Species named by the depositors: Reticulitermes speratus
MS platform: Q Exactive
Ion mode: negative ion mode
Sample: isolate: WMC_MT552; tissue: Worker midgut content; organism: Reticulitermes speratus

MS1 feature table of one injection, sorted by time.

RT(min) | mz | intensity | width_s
8.51 | 317.8479 | 1.4e4 | 48
8.54 | 453.7865 | 2.4e4 | 84
8.54 | 312.8553 | 1.8e4 | 19
8.57 | 337.9521 | 1.9e4 | 20
8.57 | 384.8605 | 1.7e4 | 57
8.61 | 492.8208 | 2.5e4 | 34
8.61 | 453.8577 | 2.5e4 | 123
8.61 | 417.2859 | 2.3e4 | 11
8.61 | 387.8929 | 2.2e4 | 74
8.61 | 445.8315 | 2.2e4 | 43
8.61 | 430.9214 | 2.2e4 | 13
8.61 | 476.8303 | 1.8e4 | 9
8.61 | 321.9208 | 1.6e4 | 88
8.61 | 371.8493 | 1.5e4 | 23
8.61 | 277.1444 | 1.4e4 | 26
8.64 | 431.8791 | 2.5e4 | 15
8.64 | 398.8380 | 1.9e4 | 32
8.64 | 602.7912 | 1.9e4 | 18
8.64 | 413.2122 | 1.4e4 | 19
8.64 | 377.8587 | 1.4e4 | 18
8.64 | 272.8840 | 1.4e4 | 13
8.64 | 357.0610 | 1.4e4 | 29
8.66 | 535.8047 | 2.4e4 | 20
8.66 | 452.7891 | 1.8e4 | 13
8.66 | 346.9242 | 1.7e4 | 61
8.66 | 420.8923 | 1.6e4 | 19
8.66 | 321.8892 | 1.5e4 | 28
8.69 | 280.9673 | 2.6e4 | 23
8.69 | 295.2279 | 1.7e4 | 8
8.69 | 430.8854 | 1.6e4 | 24
8.69 | 389.9082 | 1.6e4 | 11
8.69 | 521.8095 | 1.6e4 | 24
8.69 | 434.8709 | 1.5e4 | 39
8.69 | 532.9251 | 1.4e4 | 20
8.72 | 318.8932 | 2.6e4 | 29
8.72 | 321.9046 | 2.3e4 | 38
8.72 | 441.8361 | 1.7e4 | 24
8.72 | 589.7617 | 1.5e4 | 17
8.75 | 338.8745 | 2.0e4 | 15
8.75 | 299.8821 | 1.8e4 | 12
8.75 | 348.9842 | 1.5e4 | 59
8.75 | 485.8396 | 1.5e4 | 24
8.75 | 313.9686 | 1.4e4 | 27
8.78 | 277.8767 | 1.8e4 | 79
8.78 | 296.9974 | 1.5e4 | 43
8.78 | 387.8328 | 1.5e4 | 32
8.81 | 380.8998 | 2.3e4 | 115
8.81 | 423.8355 | 1.9e4 | 16
8.81 | 473.8388 | 1.8e4 | 10
8.81 | 325.8618 | 1.5e4 | 15
8.81 | 328.8287 | 1.4e4 | 22
8.84 | 490.8078 | 2.1e4 | 75
8.84 | 342.8246 | 1.9e4 | 22
8.84 | 317.8800 | 1.8e4 | 46
8.84 | 457.8346 | 1.8e4 | 22
8.84 | 438.8932 | 1.4e4 | 38
8.88 | 425.8630 | 2.5e4 | 124
8.91 | 489.8275 | 2.7e4 | 13
8.91 | 421.8415 | 2.5e4 | 42
8.91 | 520.7766 | 2.1e4 | 17
8.91 | 323.0285 | 2.1e4 | 66
8.91 | 416.8782 | 2.0e4 | 66
8.91 | 353.8556 | 1.8e4 | 36
8.91 | 465.8198 | 1.8e4 | 42
8.91 | 411.8387 | 1.5e4 | 22
8.95 | 556.8154 | 1.8e4 | 16
8.95 | 389.8730 | 1.5e4 | 17
8.95 | 500.7838 | 1.5e4 | 27
8.98 | 397.2261 | 3.8e4 | 9
8.98 | 313.2386 | 1.4e4 | 31
9.01 | 355.2602 | 2.9e4 | 9
9.01 | 452.7892 | 2.0e4 | 32
9.01 | 542.8205 | 1.9e4 | 22
9.01 | 344.8769 | 1.8e4 | 105
9.04 | 374.8462 | 2.2e4 | 162
9.04 | 495.8448 | 2.0e4 | 10
9.04 | 352.9239 | 1.8e4 | 13
9.04 | 237.9300 | 1.7e4 | 30
9.06 | 241.9462 | 1.8e4 | 42
9.06 | 446.8321 | 1.5e4 | 12
9.06 | 412.8519 | 1.5e4 | 22
9.10 | 295.9155 | 1.8e4 | 33
9.10 | 351.8676 | 1.6e4 | 38
9.12 | 252.9163 | 1.9e4 | 35
9.12 | 532.9248 | 1.7e4 | 17
9.12 | 402.9263 | 1.5e4 | 35
9.16 | 226.9612 | 2.0e4 | 160
9.16 | 302.9426 | 1.9e4 | 86
9.16 | 398.8382 | 1.7e4 | 16
9.16 | 348.8912 | 1.5e4 | 37
9.16 | 537.8186 | 1.4e4 | 18
9.18 | 533.8063 | 2.5e4 | 21
9.18 | 327.8869 | 1.7e4 | 98
9.18 | 419.8929 | 1.5e4 | 25
9.21 | 536.8043 | 3.0e4 | 44
9.21 | 476.8478 | 2.7e4 | 54
9.21 | 608.8099 | 2.1e4 | 24
9.21 | 388.8414 | 2.0e4 | 151
9.21 | 330.8860 | 1.9e4 | 37
9.21 | 343.0449 | 1.8e4 | 12
